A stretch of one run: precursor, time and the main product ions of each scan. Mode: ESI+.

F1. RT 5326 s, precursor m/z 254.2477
100.1168; 10 | 122.0574; 11 | 125.0914; 10 | 136.0163; 8 | 152.0482; 17 | 154.0391; 15 | 164.0134; 9 | 166.1471; 21 | 172.0194; 16 | 180.1050; 18 | 181.1599; 9 | 187.1787; 22 | 193.1177; 14 | 194.1636; 21 | 195.1436; 53 | 196.2042; 19 | 212.0957; 47 | 218.1725; 15 | 221.2149; 20 | 226.1998; 23 | 236.2108; 70 | 237.2548; 100

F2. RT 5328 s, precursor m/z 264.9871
133.1419; 2 | 206.9737; 1 | 207.0027; 2 | 207.9752; 1 | 221.9930; 8 | 222.9767; 100 | 223.9780; 73 | 224.9787; 28 | 247.2413; 1 | 247.9725; 1 | 264.9868; 54

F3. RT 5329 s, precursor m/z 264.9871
105.0147; 7 | 110.8894; 7 | 113.0255; 6 | 121.0673; 6 | 132.0720; 82 | 133.0639; 73 | 135.0153; 7 | 136.0191; 6 | 146.1149; 5 | 147.1833; 10 | 149.1012; 20 | 173.0158; 5 | 177.1575; 29 | 181.0453; 15 | 183.1080; 6 | 202.2003; 5 | 205.0912; 47 | 207.0153; 14 | 220.2200; 5 | 223.0758; 8 | 246.1758; 15 | 247.1408; 100

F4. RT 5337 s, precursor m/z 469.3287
179.0435; 6 | 185.1036; 6 | 263.2661; 5 | 286.8725; 4 | 309.3662; 5 | 329.1786; 93 | 382.2581; 5 | 384.2218; 7 | 393.3183; 7 | 407.2711; 5 | 409.2305; 18 | 410.3738; 13 | 411.3672; 10 | 424.4903; 5 | 427.4400; 7 | 428.1720; 9 | 438.3699; 6 | 439.4696; 7 | 450.7202; 21 | 451.4644; 60 | 452.3955; 100 | 460.8244; 15

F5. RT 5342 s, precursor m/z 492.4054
153.9633; 8 | 168.8563; 13 | 169.9203; 12 | 236.2536; 7 | 237.2764; 7 | 240.2241; 17 | 270.3135; 42 | 308.3818; 16 | 325.3707; 13 | 331.2812; 8 | 332.1781; 12 | 405.3668; 11 | 406.3501; 18 | 432.4308; 30 | 434.4251; 7 | 447.4114; 50 | 456.3820; 16 | 457.3831; 23 | 460.9184; 25 | 474.4203; 100 | 475.4969; 68 | 483.7486; 31

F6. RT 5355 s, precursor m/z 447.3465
83.0368; 2 | 85.0660; 24 | 99.0702; 22 | 141.0748; 81 | 148.9536; 7 | 167.0409; 2 | 286.7967; 1 | 289.1350; 100 | 307.1771; 42 | 387.3247; 1 | 429.4479; 2 | 431.0570; 5

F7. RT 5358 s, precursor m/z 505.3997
235.1888; 14 | 264.2672; 10 | 281.1129; 8 | 287.0804; 14 | 343.3846; 7 | 353.4307; 8 | 387.7181; 9 | 393.3965; 8 | 403.3796; 9 | 417.1939; 28 | 419.7364; 9 | 430.5295; 7 | 431.4897; 19 | 445.2754; 19 | 447.2557; 36 | 460.5015; 14 | 463.3820; 11 | 464.2275; 7 | 487.5357; 100 | 488.5589; 47 | 496.8020; 67 | 497.5695; 28

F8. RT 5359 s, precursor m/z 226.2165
71.9903; 12 | 123.0764; 5 | 140.1280; 13 | 151.1001; 8 | 155.1939; 13 | 166.1524; 100 | 180.0577; 7 | 181.1003; 9 | 183.2098; 12 | 184.1827; 8 | 185.0418; 22 | 191.2018; 15 | 208.1135; 73 | 209.1434; 9 | 226.2152; 7

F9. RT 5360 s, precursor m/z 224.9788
105.0336; 1 | 108.9040; 1 | 138.0004; 5 | 147.0433; 1 | 151.1224; 1 | 162.0006; 2 | 164.9222; 2 | 165.1001; 1 | 166.9572; 19 | 166.9800; 1 | 167.1286; 1 | 179.0270; 3 | 179.1799; 1 | 180.0116; 1 | 183.0072; 1 | 183.1130; 4 | 184.9679; 2 | 196.9659; 3 | 207.1478; 1 | 207.1878; 1 | 207.9749; 1 | 224.9788; 100

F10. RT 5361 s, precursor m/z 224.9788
71.9622; 3 | 105.0225; 3 | 123.1092; 27 | 124.0764; 7 | 141.0021; 10 | 151.0894; 7 | 163.1432; 4 | 165.0920; 26 | 168.1084; 15 | 169.1025; 14 | 179.0350; 77 | 183.1003; 28 | 184.0115; 23 | 189.1775; 3 | 198.1896; 18 | 207.2277; 100 | 208.0714; 26

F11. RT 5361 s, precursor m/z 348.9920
147.0171; 75 | 194.1076; 93 | 247.1426; 78 | 288.9834; 100 | 303.7218; 74 | 308.7766; 67

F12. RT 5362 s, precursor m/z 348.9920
126.0558; 4 | 133.1273; 7 | 149.0857; 24 | 170.1310; 10 | 182.2141; 3 | 209.1819; 20 | 219.1754; 6 | 231.2475; 33 | 232.0959; 17 | 234.2603; 15 | 235.1014; 3 | 247.1583; 18 | 251.2291; 11 | 267.0639; 17 | 276.2610; 5 | 289.2405; 26 | 291.2200; 36 | 311.3523; 7 | 313.3521; 20 | 320.3581; 9 | 331.3137; 100

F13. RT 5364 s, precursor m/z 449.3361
85.0781; 17 | 99.0138; 22 | 141.1717; 63 | 142.1270; 41 | 148.8598; 8 | 237.1845; 9 | 289.1129; 23 | 290.3197; 34 | 291.2163; 28 | 307.2876; 9 | 308.2760; 29 | 309.1703; 33 | 345.3068; 10 | 389.3963; 34 | 391.2844; 28 | 403.2899; 10 | 405.2269; 12 | 407.4389; 22 | 413.4073; 22 | 431.4626; 100 | 433.0891; 13 | 440.9492; 9

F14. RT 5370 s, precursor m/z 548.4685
237.1793; 8 | 305.0670; 19 | 306.1928; 24 | 309.3619; 7 | 377.1487; 8 | 418.3460; 8 | 419.3406; 9 | 462.7664; 12 | 463.4316; 16 | 474.9026; 15 | 475.5485; 100 | 488.4243; 19 | 489.4612; 24 | 490.4340; 17 | 492.5297; 9 | 503.4826; 12 | 520.6901; 9 | 529.9008; 11 | 530.6147; 31 | 531.4634; 59 | 539.3806; 15 | 540.0938; 12

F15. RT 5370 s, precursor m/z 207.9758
92.1140; 2 | 134.0303; 2 | 135.8635; 2 | 158.9098; 2 | 166.0861; 6 | 189.8669; 2 | 190.1225; 2 | 194.9152; 2 | 207.9760; 100

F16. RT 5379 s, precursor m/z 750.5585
183.9949; 41 | 271.1231; 14 | 364.4068; 51 | 366.4062; 42 | 392.4721; 24 | 406.4153; 16 | 455.2344; 11 | 513.4231; 11 | 520.6572; 15 | 610.4808; 15 | 620.6826; 14 | 626.7471; 100 | 627.3602; 16 | 655.8661; 15 | 679.5941; 12 | 690.7798; 53 | 707.6047; 20 | 715.9235; 25 | 723.3724; 18 | 732.7325; 78 | 733.6743; 12 | 734.9321; 12

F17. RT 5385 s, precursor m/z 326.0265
166.1467; 5 | 171.1934; 6 | 174.1491; 8 | 180.1180; 10 | 198.1222; 8 | 209.1093; 8 | 239.2848; 8 | 240.2678; 9 | 241.2077; 5 | 252.1068; 10 | 261.8728; 14 | 264.8907; 18 | 266.1423; 100 | 267.2025; 50 | 268.0145; 14 | 270.1412; 15 | 279.2138; 8 | 289.2401; 8 | 292.2569; 8 | 307.3547; 41 | 308.2922; 93 | 309.3023; 42

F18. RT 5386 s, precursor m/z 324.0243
107.9502; 9 | 124.0854; 12 | 169.1868; 8 | 181.0234; 15 | 193.1676; 10 | 206.1052; 10 | 208.7808; 13 | 212.1485; 10 | 224.1367; 33 | 226.2183; 10 | 238.1434; 13 | 252.2324; 10 | 263.2070; 15 | 264.1251; 57 | 265.0403; 34 | 266.0774; 9 | 280.3254; 14 | 288.1161; 9 | 296.2655; 31 | 305.3495; 57 | 306.2950; 100 | 307.1944; 25

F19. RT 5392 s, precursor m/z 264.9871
109.1003; 1 | 132.1385; 2 | 133.1417; 2 | 207.0029; 2 | 207.9765; 1 | 221.9926; 7 | 222.9767; 100 | 223.9780; 70 | 224.9788; 31 | 247.9725; 2 | 264.9867; 47

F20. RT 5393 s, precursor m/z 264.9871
97.0229; 6 | 109.0547; 8 | 127.0829; 4 | 132.0506; 82 | 133.1037; 100 | 134.1628; 17 | 135.0765; 5 | 137.1721; 4 | 149.1086; 18 | 151.1230; 3 | 166.1717; 7 | 175.2043; 5 | 187.2207; 9 | 189.1588; 9 | 191.1195; 5 | 207.2429; 10 | 209.2196; 13 | 219.2793; 15 | 221.2592; 5 | 222.0873; 3 | 229.2086; 18 | 237.2773; 15

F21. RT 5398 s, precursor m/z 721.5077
184.1284; 62 | 407.2825; 23 | 481.7895; 19 | 524.6440; 18 | 551.6275; 27 | 564.7447; 23 | 574.6406; 19 | 589.0368; 20 | 595.4028; 42 | 597.5822; 37 | 601.8087; 17 | 606.6984; 33 | 615.8098; 27 | 637.3582; 26 | 639.7415; 24 | 661.9506; 28 | 668.5556; 20 | 684.7145; 21 | 700.0678; 18 | 702.8416; 53 | 703.6700; 100 | 704.5298; 79

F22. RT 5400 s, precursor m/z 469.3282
171.1481; 7 | 181.1836; 5 | 183.0229; 6 | 213.1097; 5 | 225.1726; 7 | 233.2524; 5 | 254.1378; 7 | 287.0796; 6 | 329.2681; 100 | 330.3146; 10 | 352.2735; 7 | 359.2809; 7 | 384.2774; 5 | 385.3878; 5 | 387.1887; 16 | 395.3235; 12 | 409.3601; 47 | 410.4272; 30 | 411.3638; 12 | 433.3629; 10 | 451.5331; 97 | 460.9945; 11

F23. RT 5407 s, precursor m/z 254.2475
128.1114; 26 | 136.1758; 9 | 138.0927; 18 | 142.1588; 19 | 150.1763; 11 | 159.0377; 10 | 162.1697; 22 | 167.0393; 19 | 170.1602; 13 | 178.0118; 13 | 179.1674; 8 | 193.0943; 11 | 194.2358; 50 | 196.1367; 21 | 198.0216; 21 | 208.2480; 30 | 209.1284; 9 | 210.0869; 8 | 212.2174; 18 | 219.2604; 28 | 236.2274; 100 | 237.1681; 56

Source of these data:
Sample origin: Homo sapiens
Acquired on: LTQ Orbitrap Velos
Sample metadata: treatment: icMERS-CoV infection; time: 12 h; method: lipidomics LC-MS/MS, positive mode, HSS T3, LTQ Orbitrap Velos; material: primary lung fibroblasts
Data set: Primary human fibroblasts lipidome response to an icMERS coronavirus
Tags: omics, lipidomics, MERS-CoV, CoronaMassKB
